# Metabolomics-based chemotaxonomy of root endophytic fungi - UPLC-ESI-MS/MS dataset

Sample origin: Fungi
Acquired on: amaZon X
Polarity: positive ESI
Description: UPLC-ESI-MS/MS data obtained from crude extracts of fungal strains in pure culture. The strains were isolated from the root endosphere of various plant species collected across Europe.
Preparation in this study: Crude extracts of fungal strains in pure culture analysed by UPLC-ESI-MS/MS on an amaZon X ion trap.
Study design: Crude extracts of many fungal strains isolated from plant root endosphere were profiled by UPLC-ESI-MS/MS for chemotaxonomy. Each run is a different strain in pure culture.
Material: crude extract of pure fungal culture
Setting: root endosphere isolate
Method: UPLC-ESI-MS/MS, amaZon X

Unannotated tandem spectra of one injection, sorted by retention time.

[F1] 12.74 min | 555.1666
|mz|intensity|
|-----|-----|
|537.3196|100|
|538.3304|33|
|327.1770|25|
|376.2870|9|
|536.3497|7|
|539.2484|7|
|449.4059|4|
|343.1703|4|
|467.3598|4|
|221.0435|3|

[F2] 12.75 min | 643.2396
|mz|intensity|
|-----|-----|
|625.3542|100|
|626.3027|34|
|415.2539|24|
|556.2341|12|
|612.3671|9|
|624.2452|9|
|623.3779|7|
|581.4535|6|
|221.1914|6|
|613.3937|6|

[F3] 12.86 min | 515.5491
|mz|intensity|
|-----|-----|
|499.3482|100|
|390.1158|96|
|496.3531|84|
|481.1810|83|
|487.3114|80|
|290.9420|66|
|305.1035|65|
|491.4907|64|
|472.2714|61|
|498.4312|59|

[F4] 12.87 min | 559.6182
|mz|intensity|
|-----|-----|
|555.2518|100|
|540.2924|26|
|556.1799|25|
|543.1930|17|
|542.2373|15|
|557.2396|11|
|515.3546|9|
|302.1255|9|
|541.1237|8|
|427.1746|8|

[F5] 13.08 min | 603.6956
|mz|intensity|
|-----|-----|
|393.1224|100|
|599.8034|99|
|195.1158|98|
|289.9907|76|
|559.3220|66|
|568.0533|64|
|549.2415|62|
|585.2722|61|
|489.3661|54|
|516.3967|54|

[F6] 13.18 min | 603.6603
|mz|intensity|
|-----|-----|
|586.3311|100|
|483.3954|74|
|587.1107|47|
|568.1134|46|
|562.6868|40|
|545.2632|38|
|575.3369|38|
|375.3638|36|
|515.2822|34|
|602.1543|33|

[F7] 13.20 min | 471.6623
|mz|intensity|
|-----|-----|
|427.3195|100|
|430.3849|92|
|261.0388|80|
|429.9594|57|
|462.1773|39|
|431.3662|39|
|328.2411|39|
|183.0842|37|
|451.3343|37|
|369.0530|37|

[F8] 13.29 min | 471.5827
|mz|intensity|
|-----|-----|
|452.2612|100|
|188.0642|41|
|453.3073|20|
|455.2554|13|
|451.4313|13|
|430.4178|12|
|327.1997|9|
|466.1469|8|
|360.0794|7|
|345.3826|7|

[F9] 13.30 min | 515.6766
|mz|intensity|
|-----|-----|
|466.9785|100|
|467.2251|49|
|271.0461|43|
|468.1703|39|
|466.3791|17|
|496.2973|11|
|497.1791|10|
|448.9876|10|
|498.2837|9|
|466.0993|8|

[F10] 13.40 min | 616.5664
|mz|intensity|
|-----|-----|
|336.2048|100|
|598.3354|96|
|597.1537|89|
|499.3842|73|
|555.2665|53|
|335.2357|50|
|597.4274|50|
|207.9101|47|
|337.1044|44|
|599.4037|43|

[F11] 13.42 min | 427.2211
|mz|intensity|
|-----|-----|
|408.3570|100|
|407.3120|98|
|409.3362|87|
|410.3192|27|
|309.2423|21|
|391.2639|18|
|283.1250|17|
|339.1944|15|
|267.1026|14|
|379.2882|10|

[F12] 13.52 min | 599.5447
|mz|intensity|
|-----|-----|
|284.9957|100|
|555.2466|46|
|449.2076|28|
|583.3290|23|
|582.4336|19|
|371.1964|19|
|581.5530|19|
|537.3156|18|
|581.2209|17|
|557.0457|16|

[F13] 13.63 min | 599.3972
|mz|intensity|
|-----|-----|
|285.0643|100|
|580.3282|85|
|581.3236|45|
|555.1809|40|
|583.2654|21|
|511.1561|19|
|339.7104|17|
|297.0456|16|
|529.2721|16|
|562.4225|16|

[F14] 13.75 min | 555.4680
|mz|intensity|
|-----|-----|
|537.3468|100|
|511.2078|53|
|512.1256|45|
|509.2305|35|
|536.3862|32|
|538.0165|31|
|371.1944|30|
|539.2643|30|
|497.1594|26|
|441.3317|26|

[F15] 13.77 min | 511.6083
|mz|intensity|
|-----|-----|
|397.2746|100|
|399.3158|98|
|467.1694|40|
|493.4327|40|
|377.3162|36|
|492.1527|34|
|400.2930|33|
|283.2108|31|
|343.1256|27|
|495.1742|27|

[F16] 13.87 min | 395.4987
|mz|intensity|
|-----|-----|
|311.2170|100|
|377.3140|83|
|293.1699|43|
|269.1423|31|
|251.1752|31|
|307.1696|22|
|312.1576|20|
|378.2935|18|
|325.1508|16|
|253.1963|13|

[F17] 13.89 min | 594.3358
|mz|intensity|
|-----|-----|
|576.3363|100|
|577.2897|50|
|296.1114|48|
|558.3711|25|
|559.2827|21|
|575.3984|18|
|578.2399|14|
|314.0984|14|
|353.1411|13|
|540.3042|12|

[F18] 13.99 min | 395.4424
|mz|intensity|
|-----|-----|
|311.1855|100|
|377.2881|97|
|269.1475|57|
|378.3082|42|
|293.1666|33|
|251.1227|30|
|312.1480|19|
|325.1759|15|
|253.1584|13|
|307.2049|13|

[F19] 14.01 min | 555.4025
|mz|intensity|
|-----|-----|
|511.2489|100|
|538.4744|75|
|371.1531|39|
|296.2025|38|
|537.2231|34|
|553.3557|30|
|536.3264|26|
|539.1029|26|
|467.2052|23|
|521.3362|22|

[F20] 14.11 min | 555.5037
|mz|intensity|
|-----|-----|
|511.2120|100|
|536.2928|95|
|537.2767|66|
|539.0327|60|
|285.0889|58|
|296.1288|57|
|509.3032|49|
|301.1583|47|
|524.3350|45|
|299.2664|43|

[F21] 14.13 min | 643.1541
|mz|intensity|
|-----|-----|
|599.2920|100|
|196.1026|60|
|556.2375|54|
|641.2931|46|
|451.1822|38|
|625.2296|38|
|385.2794|34|
|623.2990|32|
|639.2881|30|
|511.1214|29|

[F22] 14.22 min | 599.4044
|mz|intensity|
|-----|-----|
|555.2351|100|
|582.6808|59|
|579.3358|31|
|577.5858|30|
|511.2397|29|
|423.1532|26|
|580.3079|24|
|597.2915|24|
|581.3744|22|
|449.1000|19|

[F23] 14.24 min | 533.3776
|mz|intensity|
|-----|-----|
|195.0576|100|
|531.3732|78|
|251.0085|48|
|489.2359|45|
|431.3719|32|
|515.2883|29|
|196.0678|28|
|349.0828|28|
|475.2426|25|
|361.2474|22|

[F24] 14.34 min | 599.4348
|mz|intensity|
|-----|-----|
|296.0845|100|
|555.2201|60|
|480.2710|41|
|298.1425|32|
|320.0860|30|
|551.2340|27|
|297.1690|17|
|220.0044|16|
|582.3375|16|
|583.2710|15|

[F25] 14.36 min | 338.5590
|mz|intensity|
|-----|-----|
|321.2665|100|
|303.2781|90|
|322.3021|26|
|304.2716|18|
|125.0628|10|
|149.1315|10|
|135.1428|10|
|163.1148|10|
|205.1977|9|
|111.0918|8|

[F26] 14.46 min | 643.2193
|mz|intensity|
|-----|-----|
|643.2160|100|
|599.1802|32|
|596.3117|15|
|449.1958|12|
|443.3590|11|
|473.1954|9|
|368.0817|9|
|556.2499|9|
|573.2970|9|
|640.9578|8|

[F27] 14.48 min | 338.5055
|mz|intensity|
|-----|-----|
|303.2996|100|
|321.2423|88|
|163.1519|14|
|304.2601|12|
|123.0862|11|
|254.1998|10|
|149.1000|9|
|282.2592|9|
|137.1419|8|
|177.1497|8|

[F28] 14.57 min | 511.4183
|mz|intensity|
|-----|-----|
|283.1806|100|
|256.2687|85|
|495.3240|26|
|491.4716|26|
|494.2581|26|
|327.0862|22|
|447.4006|18|
|467.2448|17|
|451.2392|17|
|284.2369|16|

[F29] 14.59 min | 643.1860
|mz|intensity|
|-----|-----|
|640.3702|100|
|625.3674|91|
|599.1572|71|
|556.2576|66|
|359.1475|42|
|463.2650|40|
|641.2360|36|
|639.3517|34|
|196.0762|32|
|626.3954|31|

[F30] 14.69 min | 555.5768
|mz|intensity|
|-----|-----|
|526.3085|100|
|272.0709|64|
|537.4146|54|
|511.1912|51|
|536.3226|41|
|527.3585|29|
|551.3542|28|
|550.6593|27|
|371.1939|23|
|468.2150|22|

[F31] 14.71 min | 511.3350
|mz|intensity|
|-----|-----|
|283.2121|100|
|507.3151|99|
|491.3359|63|
|256.2756|59|
|492.3328|59|
|467.2321|57|
|423.2132|32|
|493.3928|29|
|465.3069|29|
|495.3590|24|

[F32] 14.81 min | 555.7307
|mz|intensity|
|-----|-----|
|511.1992|100|
|327.2285|46|
|371.1567|40|
|539.4666|38|
|537.2497|34|
|471.1465|31|
|526.3390|31|
|302.2578|25|
|537.4991|24|
|302.0823|24|

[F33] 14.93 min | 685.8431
|mz|intensity|
|-----|-----|
|640.3091|100|
|599.2219|67|
|668.4286|31|
|667.3243|28|
|666.6569|23|
|641.3028|17|
|600.2319|16|
|642.2537|15|
|683.3582|15|
|587.0529|13|

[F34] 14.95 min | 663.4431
|mz|intensity|
|-----|-----|
|607.3085|100|
|551.2946|90|
|608.2908|36|
|495.2545|34|
|552.3003|28|
|496.2775|17|
|549.2836|15|
|336.1693|12|
|449.1900|5|
|550.2758|5|

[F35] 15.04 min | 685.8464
|mz|intensity|
|-----|-----|
|640.3707|100|
|599.2911|62|
|641.3362|51|
|666.6468|27|
|676.7094|26|
|527.2092|21|
|651.3051|20|
|427.3207|19|
|513.2720|17|
|613.4280|16|

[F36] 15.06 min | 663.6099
|mz|intensity|
|-----|-----|
|607.3137|100|
|551.2830|82|
|552.2261|31|
|608.2754|26|
|549.2442|21|
|495.2552|19|
|496.1968|16|
|336.1175|11|
|497.2698|7|
|449.1993|6|

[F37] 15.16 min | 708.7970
|mz|intensity|
|-----|-----|
|663.4014|100|
|664.3623|39|
|607.3508|36|
|608.3101|19|
|551.2968|5|
|552.2332|4|
|663.7720|4|
|318.1033|3|
|665.3895|2|

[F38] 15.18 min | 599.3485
|mz|intensity|
|-----|-----|
|555.2938|100|
|511.1871|93|
|581.4293|74|
|432.3432|48|
|556.2263|45|
|579.4734|42|
|580.3904|41|
|553.2329|35|
|590.4707|34|
|433.2107|31|

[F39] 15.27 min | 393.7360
|mz|intensity|
|-----|-----|
|268.1555|100|
|269.1429|42|
|267.1914|19|
|335.2019|12|
|251.1720|9|
|199.0916|8|
|323.1814|8|
|375.3094|8|
|134.0913|7|
|270.1938|7|

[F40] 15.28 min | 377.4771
|mz|intensity|
|-----|-----|
|293.1682|100|
|251.1470|44|
|253.1347|28|
|294.2108|21|
|183.1268|15|
|307.1721|14|
|297.2202|14|
|283.1696|13|
|252.1166|13|
|197.0863|11|

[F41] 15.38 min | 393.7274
|mz|intensity|
|-----|-----|
|268.1464|100|
|269.1581|31|
|267.1478|20|
|335.2114|12|
|134.1011|11|
|270.1557|7|
|211.1277|7|
|309.1089|6|
|251.0811|6|
|323.2060|6|

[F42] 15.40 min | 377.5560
|mz|intensity|
|-----|-----|
|293.1858|100|
|251.1289|51|
|253.1237|21|
|294.1604|19|
|283.2087|19|
|297.1503|14|
|183.1268|14|
|195.0489|13|
|279.1917|12|
|227.1344|12|

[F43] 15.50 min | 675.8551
|mz|intensity|
|-----|-----|
|336.1317|100|
|563.2477|71|
|350.1555|46|
|549.2325|29|
|463.2119|28|
|641.0981|25|
|337.1745|19|
|564.2418|17|
|449.2566|15|
|351.1981|11|

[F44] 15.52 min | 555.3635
|mz|intensity|
|-----|-----|
|511.2542|100|
|537.1964|64|
|551.2364|47|
|371.1301|43|
|467.2719|36|
|539.0431|34|
|423.1122|27|
|553.3179|26|
|379.1826|26|
|327.1205|24|

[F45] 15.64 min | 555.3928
|mz|intensity|
|-----|-----|
|511.1729|100|
|467.1366|45|
|537.2009|29|
|512.1915|28|
|553.2219|27|
|455.9654|25|
|317.0735|22|
|235.0254|21|
|423.2679|21|
|314.1467|20|

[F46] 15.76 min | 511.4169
|mz|intensity|
|-----|-----|
|467.2221|100|
|283.1577|72|
|465.2136|70|
|327.1793|67|
|493.3716|50|
|369.1099|37|
|303.1017|35|
|325.2621|35|
|495.0833|27|
|343.0524|25|

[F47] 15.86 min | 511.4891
|mz|intensity|
|-----|-----|
|283.1110|100|
|465.3801|80|
|327.1306|69|
|467.1395|50|
|405.1379|38|
|494.3505|33|
|449.1928|33|
|302.9964|28|
|425.1967|24|
|504.9596|24|

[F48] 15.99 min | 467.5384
|mz|intensity|
|-----|-----|
|421.3483|100|
|423.1522|77|
|259.0462|58|
|449.3383|53|
|239.1019|51|
|451.2632|47|
|283.1221|45|
|310.9446|42|
|327.1088|37|
|198.8938|34|

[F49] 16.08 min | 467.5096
|mz|intensity|
|-----|-----|
|239.0972|100|
|283.1801|76|
|449.2577|63|
|421.2141|58|
|451.4010|55|
|419.2634|44|
|215.0852|42|
|378.9936|42|
|423.1503|41|
|425.1777|38|

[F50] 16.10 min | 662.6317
|mz|intensity|
|-----|-----|
|549.2308|100|
|336.1385|96|
|449.2188|29|
|550.2364|19|
|337.1480|16|
|354.1484|12|
|218.0804|11|
|551.2132|8|
|543.3383|6|
|511.1740|4|

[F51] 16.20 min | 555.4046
|mz|intensity|
|-----|-----|
|511.2281|100|
|467.1570|66|
|538.5361|39|
|493.2402|35|
|327.1677|32|
|371.1256|31|
|313.1187|30|
|537.3015|29|
|539.3776|26|
|553.4750|26|

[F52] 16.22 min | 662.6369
|mz|intensity|
|-----|-----|
|549.2493|100|
|336.1348|89|
|449.2386|26|
|550.2867|23|
|354.1400|13|
|218.0847|11|
|337.1103|10|
|551.2325|7|
|511.1495|6|
|450.1887|5|

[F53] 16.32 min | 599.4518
|mz|intensity|
|-----|-----|
|555.2570|100|
|433.1892|90|
|342.2676|39|
|556.2780|31|
|432.2508|24|
|449.2804|23|
|423.1619|21|
|284.9897|19|
|467.2208|18|
|433.3097|18|

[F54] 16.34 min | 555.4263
|mz|intensity|
|-----|-----|
|511.2044|100|
|537.2924|67|
|553.3694|34|
|371.0945|34|
|327.2231|30|
|483.2745|30|
|465.1453|24|
|538.3970|23|
|493.1311|23|
|493.3308|22|

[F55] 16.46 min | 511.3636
|mz|intensity|
|-----|-----|
|327.1430|100|
|467.2207|97|
|343.1045|65|
|283.0635|58|
|256.2211|52|
|495.2133|46|
|465.1515|40|
|361.0382|35|
|303.0980|27|
|449.2065|26|

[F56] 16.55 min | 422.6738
|mz|intensity|
|-----|-----|
|336.2495|100|
|337.2797|42|
|134.0589|23|
|322.2006|12|
|148.0997|10|
|350.2632|9|
|338.2485|6|
|351.3354|5|
|195.0196|4|
|135.0742|4|

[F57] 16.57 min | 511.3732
|mz|intensity|
|-----|-----|
|467.2751|100|
|283.1487|82|
|493.3516|73|
|327.2198|58|
|465.2918|54|
|494.5376|46|
|494.3698|40|
|492.4622|39|
|468.2208|31|
|259.1706|30|

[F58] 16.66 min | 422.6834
|mz|intensity|
|-----|-----|
|336.2557|100|
|337.2464|35|
|134.1034|10|
|350.2925|10|
|148.0789|9|
|322.2669|7|
|338.2658|6|
|351.3357|5|
|323.2969|3|
|176.0785|2|

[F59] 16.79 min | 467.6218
|mz|intensity|
|-----|-----|
|421.3103|100|
|239.0884|93|
|451.3827|72|
|423.1571|69|
|283.0843|62|
|449.2617|53|
|355.0543|46|
|362.3772|40|
|259.0189|39|
|419.2500|37|

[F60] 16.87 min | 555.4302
|mz|intensity|
|-----|-----|
|511.1913|100|
|539.2794|59|
|537.2870|37|
|467.2091|32|
|327.1318|30|
|468.3009|25|
|405.2440|24|
|509.0210|23|
|551.3366|23|
|512.2212|21|

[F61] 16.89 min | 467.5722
|mz|intensity|
|-----|-----|
|239.0735|100|
|451.2711|99|
|421.2337|88|
|283.0718|66|
|259.0719|62|
|423.1958|53|
|299.9477|47|
|449.1381|47|
|311.0364|40|
|178.0510|37|

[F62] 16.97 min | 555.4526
|mz|intensity|
|-----|-----|
|511.1389|100|
|371.1931|84|
|537.2944|58|
|493.3125|47|
|467.1844|42|
|491.1620|40|
|326.9941|32|
|361.0974|31|
|538.6013|29|
|281.1765|28|

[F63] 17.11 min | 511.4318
|mz|intensity|
|-----|-----|
|343.0877|100|
|283.1357|80|
|327.1715|78|
|494.3389|66|
|467.1726|60|
|495.3649|56|
|493.1677|54|
|371.1808|51|
|303.0549|46|
|465.1953|36|

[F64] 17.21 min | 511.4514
|mz|intensity|
|-----|-----|
|283.1213|100|
|327.1156|100|
|467.1355|98|
|465.2676|90|
|343.0542|80|
|495.3013|50|
|256.2071|45|
|493.3203|38|
|491.3220|37|
|303.0421|34|

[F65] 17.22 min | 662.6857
|mz|intensity|
|-----|-----|
|549.2266|100|
|336.1185|91|
|449.2267|36|
|550.2079|19|
|218.0600|14|
|337.1265|13|
|450.2424|9|
|354.1626|7|
|551.2578|7|
|511.1783|6|

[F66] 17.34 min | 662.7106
|mz|intensity|
|-----|-----|
|549.2455|100|
|336.1281|94|
|449.1989|30|
|550.2445|26|
|337.1097|17|
|354.1189|10|
|218.0863|9|
|551.2808|7|
|450.1880|5|
|236.0889|3|

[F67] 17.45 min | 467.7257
|mz|intensity|
|-----|-----|
|283.0664|100|
|451.3108|86|
|239.1256|75|
|421.3587|70|
|421.0159|66|
|296.2262|64|
|423.2768|50|
|449.2489|49|
|355.0982|43|
|311.0757|42|

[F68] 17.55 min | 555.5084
|mz|intensity|
|-----|-----|
|511.2084|100|
|539.4038|36|
|467.2932|29|
|385.1205|27|
|371.1729|26|
|449.1432|25|
|355.8347|24|
|387.0479|24|
|538.3854|23|
|299.1521|22|

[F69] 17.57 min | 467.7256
|mz|intensity|
|-----|-----|
|451.3303|100|
|259.1014|73|
|423.1337|67|
|239.0419|66|
|421.2945|64|
|283.1023|61|
|133.0759|50|
|355.0530|48|
|449.2971|47|
|463.2362|37|

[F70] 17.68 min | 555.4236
|mz|intensity|
|-----|-----|
|511.2505|100|
|493.2148|66|
|538.9849|53|
|467.1718|44|
|449.2754|42|
|538.4102|37|
|535.1835|36|
|371.1323|34|
|537.1692|33|
|328.2682|27|

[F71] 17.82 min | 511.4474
|mz|intensity|
|-----|-----|
|467.2131|100|
|283.1977|82|
|501.2661|67|
|495.1777|58|
|489.6523|45|
|379.0517|42|
|469.0315|41|
|488.9920|40|
|256.1823|40|
|493.2838|39|

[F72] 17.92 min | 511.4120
|mz|intensity|
|-----|-----|
|467.1556|100|
|495.2311|77|
|469.1220|74|
|494.3904|69|
|256.1710|58|
|271.9445|56|
|491.4035|55|
|283.1966|54|
|500.8201|54|
|377.3300|49|

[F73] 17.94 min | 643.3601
|mz|intensity|
|-----|-----|
|623.5912|100|
|599.2584|82|
|214.0544|32|
|622.3357|32|
|641.3336|30|
|618.5754|28|
|619.6520|28|
|624.4611|26|
|615.7455|25|
|622.1272|24|

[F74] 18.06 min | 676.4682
|mz|intensity|
|-----|-----|
|563.2715|100|
|336.1392|74|
|350.1675|52|
|549.2410|51|
|463.2975|28|
|338.3459|28|
|631.6411|25|
|337.1682|23|
|353.3688|14|
|564.1908|12|

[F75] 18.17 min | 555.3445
|mz|intensity|
|-----|-----|
|511.2338|100|
|536.5453|65|
|537.1857|64|
|367.7719|61|
|493.2181|61|
|538.9656|48|
|524.9937|40|
|539.3201|38|
|530.4346|35|
|525.9709|31|

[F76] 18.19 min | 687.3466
|mz|intensity|
|-----|-----|
|640.2855|100|
|643.3381|87|
|668.3703|85|
|669.4583|51|
|641.3615|39|
|685.2942|39|
|644.2841|33|
|667.5469|26|
|555.2183|26|
|511.2551|24|

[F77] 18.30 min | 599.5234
|mz|intensity|
|-----|-----|
|555.2412|100|
|578.5837|74|
|581.1490|29|
|535.7924|25|
|537.3500|20|
|575.9637|20|
|493.1288|20|
|550.6155|19|
|556.2375|18|
|373.9593|18|

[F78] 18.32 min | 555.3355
|mz|intensity|
|-----|-----|
|511.2034|100|
|524.2052|62|
|512.0972|57|
|493.2462|43|
|538.9314|43|
|541.8656|43|
|523.4291|31|
|496.4085|29|
|434.1469|29|
|405.2128|29|

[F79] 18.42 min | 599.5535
|mz|intensity|
|-----|-----|
|555.2298|100|
|556.2291|40|
|467.1423|27|
|579.4962|22|
|588.4618|20|
|578.2430|19|
|531.8337|18|
|537.2258|16|
|582.6848|15|
|529.3039|13|

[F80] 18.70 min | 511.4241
|mz|intensity|
|-----|-----|
|492.2728|100|
|491.3824|89|
|493.4881|79|
|502.9242|74|
|467.2057|65|
|379.1158|65|
|490.1096|63|
|449.1259|61|
|494.8198|58|
|491.7971|54|

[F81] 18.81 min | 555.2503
|mz|intensity|
|-----|-----|
|511.1910|100|
|467.9281|76|
|552.6230|73|
|493.0542|54|
|509.6067|49|
|526.0856|46|
|536.2127|42|
|512.2249|41|
|361.8474|39|
|472.6632|38|

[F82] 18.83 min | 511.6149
|mz|intensity|
|-----|-----|
|486.6588|100|
|467.2862|67|
|487.2265|58|
|490.8654|52|
|494.5963|49|
|494.8391|44|
|491.3577|43|
|498.2112|42|
|490.4241|37|
|452.1385|36|

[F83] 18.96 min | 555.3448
|mz|intensity|
|-----|-----|
|511.2039|100|
|361.8292|77|
|536.2359|70|
|481.3937|69|
|534.6080|52|
|468.7676|42|
|495.3430|39|
|492.2189|38|
|539.0952|37|
|531.0138|35|

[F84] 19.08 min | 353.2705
|mz|intensity|
|-----|-----|
|214.9625|100|
|285.0045|83|
|165.0627|49|
|321.0031|24|
|285.9760|15|
|216.9240|9|
|322.0323|8|
|172.0764|6|
|338.1450|5|
|292.9565|5|

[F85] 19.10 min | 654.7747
|mz|intensity|
|-----|-----|
|210.0949|100|
|214.0652|79|
|196.0445|58|
|626.3047|39|
|541.2529|33|
|228.1504|22|
|527.2804|20|
|211.1348|19|
|200.0601|18|
|427.2458|14|

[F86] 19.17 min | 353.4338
|mz|intensity|
|-----|-----|
|214.9838|100|
|285.0045|94|
|165.0261|41|
|287.0597|18|
|216.9402|17|
|320.9952|16|
|286.0125|11|
|311.0371|7|
|216.0011|7|
|344.1780|5|

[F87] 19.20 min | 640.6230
|mz|intensity|
|-----|-----|
|196.0645|100|
|214.1092|48|
|527.2493|20|
|622.2897|19|
|427.1356|11|
|197.1584|10|
|414.1461|8|
|444.9910|8|
|614.3794|7|
|511.3229|6|

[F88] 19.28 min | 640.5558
|mz|intensity|
|-----|-----|
|196.1172|100|
|214.1317|48|
|427.2162|42|
|527.2008|41|
|528.3090|20|
|612.1487|19|
|622.3193|16|
|622.1277|15|
|595.6503|11|
|197.0782|10|

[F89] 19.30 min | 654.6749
|mz|intensity|
|-----|-----|
|210.1194|100|
|196.1019|60|
|541.2736|35|
|214.0954|35|
|315.1882|17|
|427.2047|17|
|314.1572|16|
|527.3187|13|
|428.2644|12|
|197.0822|11|

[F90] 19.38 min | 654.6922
|mz|intensity|
|-----|-----|
|196.1086|100|
|210.0754|82|
|214.0804|47|
|626.2465|39|
|314.0875|39|
|541.2830|37|
|527.4525|27|
|185.9066|21|
|597.3968|20|
|608.5402|19|
